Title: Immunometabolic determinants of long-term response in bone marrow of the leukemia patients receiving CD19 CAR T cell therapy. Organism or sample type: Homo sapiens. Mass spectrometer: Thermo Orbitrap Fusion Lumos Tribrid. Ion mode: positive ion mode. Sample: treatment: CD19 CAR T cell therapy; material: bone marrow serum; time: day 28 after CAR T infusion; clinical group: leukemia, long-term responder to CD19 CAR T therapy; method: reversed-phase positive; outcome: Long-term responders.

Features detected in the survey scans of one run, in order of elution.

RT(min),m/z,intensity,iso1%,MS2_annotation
1.66,182.0812,1.8e8,10,Tyrosine; C9H11NO3 [M+H]+
1.66,136.0757,5.2e7,9,C8H10NO+
1.66,123.0440,2.1e7,8,
1.66,147.0440,1.2e7,11,C9H7O2+
1.66,119.0491,1.1e7,9,C8H7O+
1.66,113.0345,7.4e6,-,Uracil; C4H4N2O2 [M+H]+
1.67,130.0498,8.3e7,6,
1.67,165.0546,4.9e7,10,C9H9O3+
1.81,307.0381,1.5e7,12,
1.87,132.1019,1.1e8,0,
1.87,133.1050,7.5e6,2,
2.08,132.1019,1.8e8,0,C6H14NO2+
2.08,133.1050,1.2e7,3,
2.24,218.1388,1.1e7,10,
2.26,137.0458,9.5e6,-,
2.34,139.9822,2.9e7,-,
2.34,158.9613,6.4e6,-,
2.49,153.0659,6.6e6,7,C7H8N2O2 [M+H]+
3.01,139.9822,2.7e7,-,
3.36,116.9663,5.9e6,-,
3.66,116.9661,7.2e6,-,
3.78,116.9661,7.1e6,-,
4.01,116.9662,7.3e6,-,
4.08,116.9663,7.3e6,-,
4.11,121.0842,3.6e7,-,
4.17,122.0873,9.6e6,4,
4.18,167.0895,2.3e8,8,
4.18,166.0865,2.0e8,-,
4.18,121.0840,1.3e8,0,
4.18,120.0808,1.1e8,-,
4.28,116.9662,8.1e6,-,
4.51,116.9662,8.8e6,-,
4.62,116.9662,8.9e6,-,
4.66,139.9822,2.4e7,-,
4.72,371.1012,2.2e7,29,
4.72,116.9662,9.4e6,-,
4.72,355.0700,6.7e6,-,
4.82,116.9663,7.2e6,-,
5.10,139.9822,3.0e7,-,
5.10,532.8576,9.1e6,-,
